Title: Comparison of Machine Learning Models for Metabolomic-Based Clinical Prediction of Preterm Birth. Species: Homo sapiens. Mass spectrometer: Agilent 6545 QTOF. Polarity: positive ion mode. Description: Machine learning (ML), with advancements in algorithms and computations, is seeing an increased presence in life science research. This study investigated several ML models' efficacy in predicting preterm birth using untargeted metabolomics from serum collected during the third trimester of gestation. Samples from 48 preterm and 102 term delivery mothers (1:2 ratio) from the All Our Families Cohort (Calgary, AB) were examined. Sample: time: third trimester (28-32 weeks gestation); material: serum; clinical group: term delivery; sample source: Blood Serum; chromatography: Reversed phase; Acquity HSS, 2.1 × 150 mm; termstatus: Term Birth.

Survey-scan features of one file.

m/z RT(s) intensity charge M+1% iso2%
133.065 380 8.9e2 - - -
405.244 380 8.1e2 - - -
341.156 380 5.8e3 1 14 -
261.109 380 4.7e3 - - -
247.094 380 1.6e3 - - -
565.317 381 1.7e3 1 28 -
499.249 381 1.7e3 - - -
253.104 381 1.1e3 - - -
247.129 381 9.7e2 - - -
353.203 381 3.1e3 2 36 -
363.215 381 1.7e3 - - -
684.420 381 1.0e3 1 25 -
217.081 381 7.8e2 - - -
678.461 382 8.7e2 - - -
364.223 382 8.6e2 - - -
209.115 382 3.9e3 1 12 -
683.417 382 3.7e3 - - -
279.156 383 1.4e3 - - -
299.145 383 1.4e3 - - -
230.174 383 1.2e3 - - -
292.189 383 8.9e2 - - -
323.145 383 7.9e2 - - -
235.093 383 1.9e3 - - -
212.164 383 1.6e3 - - -
372.738 383 1.1e3 2 41 -
375.216 384 3.8e3 2 35 -
222.146 384 4.6e3 - - -
609.343 384 1.6e3 1 29 -
727.442 384 1.5e3 1 39 -
279.119 384 9.6e2 - - -
277.140 386 1.6e3 - - -
252.123 386 1.1e3 - - -
293.194 386 1.1e3 - - -
771.468 386 8.7e2 - - -
134.096 387 4.3e3 1 10 -
653.369 387 1.2e3 1 32 -
268.224 387 2.8e3 1 14 -
122.096 387 2.2e3 - - -
329.156 387 1.0e3 - - -
243.156 387 4.3e3 1 16 -
394.751 387 1.2e3 2 54 -
191.104 388 4.3e3 1 14 -
397.229 388 3.3e3 2 40 -
293.134 388 2.9e3 - - -
341.193 388 9.6e2 - - -
309.130 388 2.0e3 - - -
433.275 389 4.5e3 1 22 -
340.208 389 3.5e3 - - -
250.141 389 2.2e3 - - -
202.216 389 1.0e3 - - -
228.159 389 7.7e2 - - -
241.104 389 8.8e2 - - -
367.135 390 4.4e3 1 15 -
419.242 390 2.8e3 2 36 -
416.764 390 1.6e3 2 43 -
216.195 391 1.3e3 - - -
441.255 391 2.1e3 2 52 -
339.176 391 1.5e3 1 25 -
214.143 391 1.1e3 - - -
382.205 391 1.1e3 2 43 -
472.346 392 1.0e3 - - -
290.268 392 7.8e2 - - -
219.174 392 1.5e3 - - -
251.161 393 9.0e2 - - -
478.305 393 1.5e3 1 19 -
287.182 393 2.8e3 - - -
237.145 394 3.2e3 - - -
438.777 394 1.0e3 2 58 -
219.097 394 9.4e2 - - -
178.099 394 1.6e3 - - -
235.093 394 2.0e3 - - -
280.187 394 1.0e3 - - -
404.219 394 9.3e2 2 46 -
370.257 394 7.4e2 - - -
463.268 395 1.5e3 2 54 -
460.790 395 8.3e2 2 53 -
121.089 395 2.8e3 - - -
485.281 395 1.2e3 - - -
205.122 395 3.1e3 1 14 -
216.099 395 2.1e3 1 21 -
516.372 395 1.3e3 1 28 -
277.176 395 9.3e2 - - -
278.136 396 7.4e2 - - -
267.119 396 1.9e3 - - -
224.127 397 5.0e3 1 14 -
263.124 397 2.4e3 1 17 -
560.398 397 1.6e3 - - -
243.158 397 4.2e3 1 15 -
170.575 397 2.0e3 2 19 -
261.169 397 5.0e3 1 13 -
305.133 397 2.1e3 1 16 -
150.062 397 1.0e3 - - -
299.116 397 8.0e2 - - -
171.138 398 1.7e3 - - -
566.357 398 2.3e3 1 21 -
214.143 398 1.4e3 - - -
352.172 399 2.0e3 1 20 -
278.171 399 1.1e3 - - -
256.190 399 1.0e3 - - -
507.294 399 8.4e2 - - -
